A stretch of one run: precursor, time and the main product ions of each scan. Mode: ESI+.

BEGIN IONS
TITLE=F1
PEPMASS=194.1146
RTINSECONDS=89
83.9395 84
90.9045 72
97.9685 104
105.0684 104
107.0485 821
107.9610 89
108.0546 94
109.9585 96
115.0075 114
118.9435 99
124.0738 49
133.0682 114
134.9399 67
135.0443 999
135.9451 87
136.9308 173
149.1028 109
153.0029 69
164.9902 79
186.9324 139
188.9286 79
END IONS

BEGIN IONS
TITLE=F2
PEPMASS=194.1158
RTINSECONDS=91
84.9606 74
90.9034 78
103.0455 59
107.0481 511
108.9639 84
113.9648 66
115.9711 82
116.9317 91
122.9992 99
131.9221 85
133.0774 93
135.0445 999
136.0499 80
136.0754 116
155.0791 61
161.9104 63
165.0202 59
167.9532 104
168.9253 84
171.0678 95
190.9491 80
194.1174 70
END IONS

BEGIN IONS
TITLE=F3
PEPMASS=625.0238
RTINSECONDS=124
289.9409 15
331.9523 12
393.9699 27
413.9757 11
415.9732 16
455.9870 20
457.9795 12
475.9941 31
477.9895 54
540.0087 136
541.0057 15
558.0163 49
622.0287 999
623.0318 169
END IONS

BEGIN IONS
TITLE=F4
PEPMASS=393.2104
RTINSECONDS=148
121.0989 92
143.9840 75
169.0162 64
197.9850 82
230.9677 149
238.8830 55
239.0869 82
245.8649 82
253.0646 59
253.9586 70
265.9980 82
270.8755 60
285.1298 60
288.8286 94
297.8380 62
297.9972 90
309.9991 89
310.9189 59
315.9447 64
330.0784 59
337.8280 70
393.2076 999
END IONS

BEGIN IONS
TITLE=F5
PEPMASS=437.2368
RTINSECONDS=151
84.0807 113
86.0976 104
101.9510 97
139.0103 82
139.0907 125
169.0121 72
171.0273 88
176.8906 88
186.9131 86
192.0000 120
193.0271 63
199.0341 136
263.0842 95
263.8612 77
316.8760 72
332.8921 70
345.8609 88
360.8939 174
374.3842 131
377.0008 91
378.8639 95
437.2412 999
END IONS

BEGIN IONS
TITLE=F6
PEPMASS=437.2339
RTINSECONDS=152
84.0787 138
84.9574 120
91.0556 123
132.9680 133
154.9451 88
238.8657 83
242.9214 143
246.0710 113
247.1164 90
263.9070 145
282.8663 113
282.9404 138
304.9878 95
309.1711 98
310.8391 103
329.1769 145
350.9830 88
353.0018 95
373.8315 90
393.9665 93
435.2183 130
437.2358 999
END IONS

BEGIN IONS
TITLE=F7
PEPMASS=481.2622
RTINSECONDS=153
84.9614 74
110.9993 60
120.9862 72
169.0974 79
175.0538 63
188.9228 82
230.9486 65
266.9176 68
267.1185 75
268.9073 84
289.0667 74
290.9339 89
300.9061 75
301.0686 75
322.1326 62
332.8823 87
350.3336 105
371.7017 77
380.8098 100
381.2667 72
411.4097 89
481.2604 999
END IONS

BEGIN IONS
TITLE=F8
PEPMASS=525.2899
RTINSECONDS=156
80.9469 70
87.0433 57
136.0748 54
142.9373 62
227.0540 87
255.1326 73
268.9706 67
333.1993 63
353.3649 60
355.0081 65
388.8771 52
411.8124 57
414.0728 98
421.8951 68
432.8653 57
439.8337 71
457.9895 78
464.8761 65
469.9161 73
481.1634 101
493.7486 59
525.2892 999
END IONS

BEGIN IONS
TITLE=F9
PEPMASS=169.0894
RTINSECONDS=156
84.9612 999
88.9548 111
93.0600 76
102.9701 107
120.9831 118
125.0931 51
128.9874 90
END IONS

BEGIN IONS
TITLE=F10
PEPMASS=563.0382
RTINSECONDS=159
92.0499 31
108.0459 56
116.0258 34
124.0863 47
156.0111 258
186.0331 39
204.0453 38
271.0323 90
279.0917 197
280.0904 45
290.0143 34
293.0128 999
294.0175 202
295.0095 103
308.9811 182
311.0239 48
326.9891 128
328.9796 33
345.0010 180
363.0083 185
364.0097 34
365.0015 41
END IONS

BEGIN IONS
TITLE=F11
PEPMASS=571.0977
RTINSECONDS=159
156.0112 16
226.0260 29
279.0907 32
293.0134 198
294.0190 15
295.0058 18
301.0728 999
302.0753 189
303.0707 60
END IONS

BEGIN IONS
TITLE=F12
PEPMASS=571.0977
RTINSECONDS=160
124.0880 10
156.0122 11
186.0342 16
204.0446 23
226.0254 34
279.0922 65
293.0133 134
294.0158 19
295.0123 12
301.0726 999
302.0760 139
303.0691 43
308.9754 18
319.0827 10
326.9876 11
344.9962 11
363.0085 20
END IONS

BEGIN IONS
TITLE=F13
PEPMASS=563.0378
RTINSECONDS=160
107.0640 39
124.0865 81
156.0116 222
186.0234 45
204.0459 98
205.0441 34
241.0522 34
271.0284 52
279.0910 311
291.7970 36
293.0150 999
293.1906 36
294.0188 64
308.9811 184
311.0228 60
326.9901 125
334.9786 44
335.0493 38
338.1788 56
345.0029 278
363.0116 390
530.0362 41
END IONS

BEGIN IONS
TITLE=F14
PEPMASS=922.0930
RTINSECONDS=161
114.0652 70
163.1047 60
205.0481 73
268.1292 149
280.0905 75
301.0724 999
302.0737 77
314.9898 148
323.0577 93
330.1866 60
341.1311 66
357.9105 60
396.0170 70
478.9306 63
493.0526 69
556.2350 60
571.4419 60
623.1113 60
721.5813 63
801.3865 73
813.9369 67
875.9233 66
END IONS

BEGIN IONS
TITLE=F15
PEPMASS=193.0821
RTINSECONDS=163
91.0537 68
96.0193 68
105.0701 33
107.0506 599
134.0427 86
135.0458 999
136.0458 61
147.0543 65
178.9222 50
END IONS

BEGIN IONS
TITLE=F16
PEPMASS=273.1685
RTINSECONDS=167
85.1031 99
92.0496 909
108.0440 999
109.0474 86
116.0295 80
124.0974 82
133.0174 107
135.0343 97
144.0311 88
156.0111 432
156.8900 86
169.0164 110
169.0989 103
175.0710 101
176.0167 92
186.9219 101
195.0690 75
201.0835 88
211.9128 71
248.9474 110
270.3216 75
271.1501 75
END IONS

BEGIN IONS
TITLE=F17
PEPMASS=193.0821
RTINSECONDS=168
76.9285 71
88.0114 48
91.0572 82
102.9721 79
107.0496 461
109.0574 81
114.9690 56
133.0633 140
135.0444 999
140.9588 63
149.0848 48
166.9225 43
180.9298 101
180.9671 38
186.9638 44
END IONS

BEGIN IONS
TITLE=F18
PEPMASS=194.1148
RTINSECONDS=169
82.9342 65
85.9607 61
86.9539 41
90.9012 52
107.0485 346
108.0532 93
116.0669 68
124.0232 43
124.0677 59
131.9228 59
133.0314 74
135.0439 999
150.1170 48
152.9548 63
171.9857 45
185.8788 35
194.1160 234
END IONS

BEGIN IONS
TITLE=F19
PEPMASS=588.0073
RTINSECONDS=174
106.0490 21
140.0138 17
156.0128 133
158.0066 21
213.9423 22
285.0208 142
287.0190 76
288.0122 27
290.9467 17
301.0813 39
301.1418 26
307.0027 999
308.0056 97
309.0004 50
324.9614 16
325.0110 31
340.9797 42
358.9882 87
359.9889 20
376.9991 39
378.9964 44
558.0054 28
END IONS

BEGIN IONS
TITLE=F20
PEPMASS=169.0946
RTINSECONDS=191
78.9987 224
84.9600 999
85.9638 63
86.9506 89
86.9786 135
88.9353 112
90.9039 55
94.0284 108
102.9516 89
106.0477 68
113.9413 80
115.0053 80
117.0362 83
129.0220 112
143.0533 76
143.9325 110
148.9892 72
END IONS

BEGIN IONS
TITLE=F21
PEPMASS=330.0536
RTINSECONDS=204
108.0449 959
132.0345 300
138.1337 370
156.0117 340
172.9390 320
177.0474 999
190.8764 500
193.0340 340
202.0374 310
204.8873 350
224.8630 350
240.0110 290
250.8961 360
252.0037 260
264.8723 400
286.9282 519
311.0866 310
322.0373 539
328.1511 360
END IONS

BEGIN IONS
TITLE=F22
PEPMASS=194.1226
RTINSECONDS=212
77.0399 105
95.0507 50
103.9461 42
106.0642 45
107.0499 590
108.0533 97
125.9629 50
130.0188 48
134.8970 37
135.0435 999
135.0924 51
136.0492 156
136.8431 26
137.0112 31
150.9380 56
190.9605 74
191.0370 38
END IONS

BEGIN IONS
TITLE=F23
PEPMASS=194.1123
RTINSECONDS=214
90.9003 75
103.0559 55
106.0730 84
107.0498 535
107.9256 55
113.9400 60
119.0828 76
135.0434 999
136.0447 63
151.9368 60
160.9050 57
170.9610 54
END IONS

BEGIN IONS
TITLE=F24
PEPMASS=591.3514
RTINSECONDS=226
91.0556 43
92.0575 15
95.0499 11
105.0697 21
117.0690 17
149.0186 11
155.0834 21
191.0848 33
213.1285 12
233.1329 203
234.1360 39
256.8510 12
278.1906 999
278.8228 15
279.1936 311
280.1955 23
286.8361 14
304.0149 11
350.8645 13
443.1881 11
546.8593 12
END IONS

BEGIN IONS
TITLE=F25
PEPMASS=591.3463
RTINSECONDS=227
91.0553 29
117.0732 42
140.0672 38
155.0837 38
191.0847 33
192.9203 25
229.1142 28
233.1345 264
234.1376 86
264.8807 31
274.0190 26
278.1923 999
279.1927 280
297.8683 28
319.0814 34
320.8848 57
336.0941 45
367.8563 31
391.1396 51
434.8407 27
462.7639 37
498.3509 26
END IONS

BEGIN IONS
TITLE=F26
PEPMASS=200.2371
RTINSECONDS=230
76.9286 80
85.9464 64
91.0472 104
96.9296 58
110.0780 101
116.1434 327
116.9769 50
128.9550 85
129.9960 94
131.9301 58
132.9531 64
140.9623 53
141.9717 70
149.9574 54
153.0221 66
169.0409 37
176.9721 62
186.9821 67
189.1013 58
200.2395 999
END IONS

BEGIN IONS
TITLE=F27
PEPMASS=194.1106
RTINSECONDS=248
84.9589 67
92.8971 66
101.9534 54
107.0481 426
108.0564 125
125.0107 59
128.0536 56
134.0671 63
134.8600 29
134.9627 56
135.0435 999
135.0962 59
136.0466 54
149.8231 29
150.0148 66
162.0587 82
163.0317 70
163.9917 45
178.9513 104
188.9255 53
END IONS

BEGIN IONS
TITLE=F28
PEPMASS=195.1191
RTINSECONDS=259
76.9259 45
82.9343 68
102.9404 61
104.0281 104
107.0500 133
108.0536 100
109.0578 90
119.0475 74
131.9202 53
135.0450 999
136.0453 123
137.0485 61
137.1303 49
140.9541 78
141.1383 41
148.1096 119
149.0503 59
151.0758 76
179.9685 113
181.8919 59
END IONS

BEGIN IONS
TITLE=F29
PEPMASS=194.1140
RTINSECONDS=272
91.0569 67
100.9936 73
107.0485 742
108.0491 58
135.0455 999
136.0554 119
145.0378 56
155.1016 97
159.0046 50
182.0124 74
194.1170 259
END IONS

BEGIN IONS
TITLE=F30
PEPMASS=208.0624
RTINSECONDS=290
80.9476 684
84.9631 759
102.9690 500
113.9720 740
123.0281 906
128.0631 740
130.8920 999
150.0638 962
151.1116 833
160.1069 444
165.1129 925
181.1329 759
184.1107 721
END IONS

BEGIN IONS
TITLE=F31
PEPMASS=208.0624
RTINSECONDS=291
80.9479 413
84.9597 999
108.0516 637
120.0789 689
124.0870 568
149.0585 913
153.0176 655
161.8509 792
166.8599 655
189.0466 689
197.9182 396
201.9047 723
END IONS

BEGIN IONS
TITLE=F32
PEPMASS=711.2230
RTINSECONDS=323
336.1209 409
337.1251 123
338.1267 23
370.0630 22
388.0702 19
389.0768 18
398.0922 633
399.0954 130
400.0988 27
401.0908 13
402.0815 13
416.1016 999
417.1061 198
418.1061 23
420.0962 11
434.1118 14
END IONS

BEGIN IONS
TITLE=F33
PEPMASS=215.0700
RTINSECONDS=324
84.9971 693
97.9889 184
103.0088 797
113.9647 137
121.0161 400
123.0852 148
139.0313 267
140.8301 83
155.0748 195
156.0798 177
172.0368 238
182.8388 112
184.1129 696
185.1149 123
186.0130 141
186.9444 87
190.0505 162
203.8263 108
204.0681 242
212.1073 999
213.1091 119
215.0683 206
END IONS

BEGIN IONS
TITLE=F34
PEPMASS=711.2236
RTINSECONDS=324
316.0819 21
336.1202 315
337.1246 122
370.0590 19
378.0898 19
388.0716 40
398.0287 14
398.0912 735
398.4467 11
399.0938 127
400.0972 25
402.0917 20
416.1017 999
417.1050 201
418.1069 47
434.1131 15
711.2254 34
END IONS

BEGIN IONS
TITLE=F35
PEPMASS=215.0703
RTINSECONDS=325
84.9641 242
84.9954 430
86.0008 192
100.9887 201
117.9547 171
121.0182 142
134.0673 217
135.0090 100
135.9276 117
173.8753 163
182.1087 163
183.1502 134
184.1163 501
185.1154 167
187.1229 209
190.0448 364
204.0672 184
206.2352 105
212.1065 999
213.1201 105
213.1483 117
215.0720 627
END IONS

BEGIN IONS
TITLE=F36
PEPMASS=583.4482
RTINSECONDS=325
224.7849 12
245.1161 11
252.8938 11
270.2036 10
270.3148 999
271.3173 246
277.0846 12
279.8808 11
288.9116 12
336.1216 112
337.1160 10
350.9928 15
413.9373 10
428.0179 12
454.3351 11
470.0016 10
524.9254 18
557.9772 14
558.0170 25
END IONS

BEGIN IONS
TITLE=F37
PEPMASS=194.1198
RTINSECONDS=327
79.0562 113
99.0626 57
103.0061 104
103.0532 51
107.0489 677
108.0516 104
109.0549 71
113.9409 62
134.9975 44
135.0449 999
136.0455 157
151.9881 42
154.0177 41
156.0791 46
158.8915 36
168.9032 41
184.1153 42
185.1148 55
190.0506 47
END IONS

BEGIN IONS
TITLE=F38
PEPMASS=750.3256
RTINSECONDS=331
129.0478 45
158.9000 61
162.9948 65
180.9906 47
203.0586 53
257.9583 42
293.0901 48
323.8668 42
333.2134 44
336.1204 999
337.1257 185
338.1242 72
339.1259 54
391.2280 56
437.1956 141
438.2127 56
480.8031 61
488.9202 44
633.0125 47
656.9425 64
682.8690 55
722.7363 67
END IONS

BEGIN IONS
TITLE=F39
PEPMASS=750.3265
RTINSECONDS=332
142.9364 28
161.0207 17
162.9965 15
186.0981 18
226.9491 22
286.8705 14
315.1896 14
329.1443 15
336.1189 999
337.1265 175
384.0005 17
437.1896 101
438.1967 126
443.8404 18
503.8935 13
516.8067 14
538.7812 18
549.9399 18
590.7839 14
613.8702 14
620.8389 18
688.9994 16
END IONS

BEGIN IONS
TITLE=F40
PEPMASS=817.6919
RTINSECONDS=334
87.0978 90
128.9549 200
140.0723 97
140.9594 86
184.0095 82
184.0737 999
185.0784 159
193.0850 90
337.1276 84
354.9815 118
368.8164 99
426.8569 99
427.1657 125
436.8762 120
463.9478 105
496.7557 86
519.0093 105
523.7917 114
680.9583 84
694.8534 90
703.0637 99
720.6423 97
END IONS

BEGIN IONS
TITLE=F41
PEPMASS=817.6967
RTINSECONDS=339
128.9581 79
184.0732 999
204.1022 65
240.1352 60
253.1032 66
294.8861 110
313.0312 69
334.9098 88
356.8747 58
360.8845 112
362.9196 87
447.7802 66
483.9784 73
513.7269 73
520.8420 60
571.6317 73
574.0969 66
586.7096 76
607.0105 71
632.7963 62
643.8817 87
674.5997 65
END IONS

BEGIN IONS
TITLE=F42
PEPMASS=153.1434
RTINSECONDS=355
82.0635 360
106.0595 293
107.0737 720
111.0896 413
112.0944 426
116.9334 546
125.1103 999
126.1129 560
END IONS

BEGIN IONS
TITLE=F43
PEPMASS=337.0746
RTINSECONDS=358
82.9447 454
90.9754 781
100.0760 872
109.0995 781
140.9389 726
192.0708 981
195.1732 382
208.9200 726
222.9044 945
242.9355 726
252.2235 509
268.9758 618
277.2042 999
END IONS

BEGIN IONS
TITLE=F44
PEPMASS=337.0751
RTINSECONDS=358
97.0660 973
140.0684 671
164.9458 473
177.9119 408
180.8894 447
203.0639 605
206.1965 394
249.1081 500
267.9669 500
274.9284 381
299.0939 421
300.0671 526
308.0984 447
309.0913 999
314.2066 552
337.0731 920
END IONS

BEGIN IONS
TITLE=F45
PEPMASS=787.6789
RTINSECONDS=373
86.0951 51
126.9136 62
128.9544 50
141.0631 72
146.9836 54
158.9630 47
164.0469 61
177.0536 59
184.0273 81
184.0734 999
185.0743 215
226.9503 73
240.1006 54
270.8892 46
296.8982 53
300.9935 47
304.9096 111
332.8978 69
378.9124 103
386.9579 42
491.1925 53
520.7783 51
END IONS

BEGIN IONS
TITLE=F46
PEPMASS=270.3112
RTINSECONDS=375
100.1103 345
102.1290 303
109.0307 296
109.0996 296
129.0470 281
158.1918 197
164.9280 218
181.1015 260
184.1144 218
186.2204 999
208.0572 253
210.0314 148
224.0265 232
239.0758 260
242.0682 155
268.0935 415
END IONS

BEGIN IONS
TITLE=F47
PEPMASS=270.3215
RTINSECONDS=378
82.9477 421
132.0671 449
132.1040 431
184.2094 522
186.2207 999
187.2265 770
254.2539 348
268.0917 367
END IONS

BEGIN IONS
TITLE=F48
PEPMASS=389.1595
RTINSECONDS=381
91.0555 304
122.0678 103
171.0124 77
184.8845 67
185.8868 67
211.0263 336
229.0327 826
245.0326 74
247.0447 999
249.0411 146
271.0312 84
272.0205 69
287.0537 637
288.0533 342
305.0691 204
306.0674 62
307.0501 98
323.0779 467
324.0786 175
325.0515 98
329.0957 84
387.2676 67
END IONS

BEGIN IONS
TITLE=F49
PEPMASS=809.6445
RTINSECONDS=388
82.0702 41
86.0962 70
90.9752 27
144.0676 30
146.9812 59
184.0744 999
184.8801 28
185.0751 34
253.8748 37
270.9804 28
337.8469 27
479.1609 38
529.4524 31
626.5863 142
627.5864 129
746.6895 34
750.5460 71
750.5858 63
751.5780 37
752.5168 50
752.5866 31
809.6369 32
END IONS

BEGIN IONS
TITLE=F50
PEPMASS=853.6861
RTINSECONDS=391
86.0947 120
126.0550 206
144.0616 132
174.9555 163
184.0730 668
186.0789 292
204.0872 999
310.9289 141
366.1453 230
378.9224 153
451.0937 120
582.8693 132
670.6182 431
671.6096 355
715.2921 117
781.5402 113
781.6969 115
794.6088 587
795.6182 335
796.5880 177
814.9440 141
852.1379 122
END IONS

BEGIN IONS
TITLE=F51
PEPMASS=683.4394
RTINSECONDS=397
132.9854 94
158.9654 60
180.8931 62
200.9516 111
226.9503 96
264.8742 66
266.9886 85
286.0101 119
299.0164 53
342.8701 74
343.2108 57
345.2389 106
359.0185 64
392.9448 77
395.2528 74
439.1664 64
447.1229 102
478.9885 62
481.2033 62
498.7207 74
499.1566 113
683.4344 999
END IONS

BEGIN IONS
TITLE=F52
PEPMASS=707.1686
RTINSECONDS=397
83.0611 68
125.0003 65
128.9520 76
181.0423 68
184.0777 126
184.8913 60
185.0774 63
211.1175 71
268.9454 121
282.0490 77
290.2733 84
296.8416 65
296.9889 74
429.1546 69
437.2116 63
448.9462 63
465.0976 105
542.6240 86
563.4594 68
618.1340 58
639.1605 61
707.1703 999
END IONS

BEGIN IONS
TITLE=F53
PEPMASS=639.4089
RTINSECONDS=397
90.9785 107
128.9541 109
153.0698 58
159.0962 105
184.0786 131
184.8876 73
200.9479 111
226.9504 73
228.8759 109
242.9345 64
273.0751 75
276.0677 69
347.7852 84
364.1599 64
368.1976 84
368.8486 92
370.9673 71
484.8008 69
586.2878 75
610.3525 84
621.1791 66
639.4057 999
END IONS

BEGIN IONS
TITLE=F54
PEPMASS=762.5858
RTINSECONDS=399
86.0974 22
122.0325 25
158.9630 34
174.9539 31
184.0737 999
186.0761 90
200.9468 37
218.9201 22
226.9507 111
284.9476 26
286.9735 35
310.9011 27
351.0449 23
352.9033 80
362.8530 22
378.8761 31
437.1300 23
512.2086 36
653.2758 27
662.5948 27
662.6420 35
760.6078 51
END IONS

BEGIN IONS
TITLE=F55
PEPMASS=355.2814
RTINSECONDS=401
96.9967 97
97.0473 59
101.0415 98
103.0229 54
112.0638 49
115.0560 59
119.0535 89
128.9476 48
129.0742 54
130.0695 50
133.0651 96
137.0634 82
184.8923 56
216.9184 55
236.1434 51
239.1387 49
248.0522 48
254.2287 160
297.2411 53
313.1954 49
353.2668 53
355.2839 999
END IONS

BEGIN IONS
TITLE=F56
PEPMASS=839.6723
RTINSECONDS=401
86.0955 135
146.9806 148
184.0734 999
185.0797 119
200.9511 77
226.9507 248
227.9572 73
362.9293 197
430.9120 62
654.6183 207
655.6173 203
656.5943 784
657.6024 519
658.6008 152
776.5877 59
778.6140 157
779.6133 102
780.5876 810
781.5953 499
782.6100 117
836.6804 94
837.6879 143
END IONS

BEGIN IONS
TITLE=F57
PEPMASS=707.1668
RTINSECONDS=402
158.9614 65
200.9526 65
223.0602 27
226.9503 185
235.0757 24
310.9278 36
357.0499 26
359.0695 38
365.1520 24
373.1256 32
385.0919 26
429.0861 24
437.2067 36
503.2749 34
504.8113 25
567.1434 26
606.5541 37
617.6714 27
634.7988 25
703.5709 25
705.3322 37
707.1681 999
END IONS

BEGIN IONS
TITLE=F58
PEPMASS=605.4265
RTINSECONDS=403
95.0843 122
128.9498 113
129.0503 110
161.1320 102
200.9523 999
226.9477 102
234.9051 113
242.9382 147
264.9349 147
268.8579 91
286.2088 108
336.9321 136
343.2176 136
344.7836 93
349.1020 133
352.8024 88
419.7470 88
437.1979 192
523.2524 139
547.3463 110
590.4173 99
603.3638 139
END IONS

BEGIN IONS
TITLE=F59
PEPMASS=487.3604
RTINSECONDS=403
128.9559 90
140.0665 67
162.9007 67
176.9914 65
193.0927 60
216.9242 165
217.0813 90
269.1478 116
284.2590 79
284.8128 104
312.2980 47
317.2036 74
337.1714 37
352.7849 51
399.2184 70
407.3253 65
428.3282 42
439.3148 60
449.0977 53
485.4666 58
487.3593 999
END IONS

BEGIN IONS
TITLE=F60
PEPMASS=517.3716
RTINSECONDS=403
90.9766 55
184.8900 85
185.8929 85
201.0882 56
202.8991 46
204.0324 66
222.9184 48
242.8493 48
252.2411 53
256.2591 46
257.2661 58
285.2608 52
308.2028 55
317.1121 52
323.1351 53
346.7796 45
382.1846 50
409.3493 48
514.3765 57
514.4158 50
515.3478 45
517.3707 999
END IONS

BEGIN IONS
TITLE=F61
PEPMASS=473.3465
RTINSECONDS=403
119.0824 43
140.9013 31
158.9650 21
174.9515 41
184.8867 26
200.9516 139
213.0529 35
226.8781 30
233.0854 28
272.9945 35
289.0854 86
290.0847 27
300.8538 20
305.1204 34
343.9054 41
345.2284 35
410.2354 25
473.3474 999
END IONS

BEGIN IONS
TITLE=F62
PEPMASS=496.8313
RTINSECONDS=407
90.9783 345
158.9659 874
184.8986 106
193.1204 84
195.0868 92
223.1080 97
224.8853 104
226.8720 87
226.9513 999
242.8454 84
258.2841 87
266.0482 113
283.2700 111
283.8179 84
313.1239 111
346.7888 82
428.3087 106
463.4041 99
494.3167 104
494.4746 92
495.3141 101
496.8287 379
END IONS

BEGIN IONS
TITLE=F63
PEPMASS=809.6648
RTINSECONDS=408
85.1035 20
86.0970 69
87.1018 22
90.9793 36
124.9990 36
146.9815 48
184.0731 999
184.8919 21
185.0811 41
200.9467 30
226.8837 19
226.9432 20
336.9258 45
352.8809 30
404.8306 21
563.3589 26
626.5829 155
627.5883 112
689.6466 29
689.6876 20
750.5756 148
751.5786 133
END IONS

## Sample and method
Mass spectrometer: maXis
Study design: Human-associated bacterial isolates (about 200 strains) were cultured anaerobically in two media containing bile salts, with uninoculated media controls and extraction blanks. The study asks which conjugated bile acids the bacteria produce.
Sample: method: polar C18 reverse phase, positive ESI, maXis Q-ToF; run type: pooled QC
Dataset: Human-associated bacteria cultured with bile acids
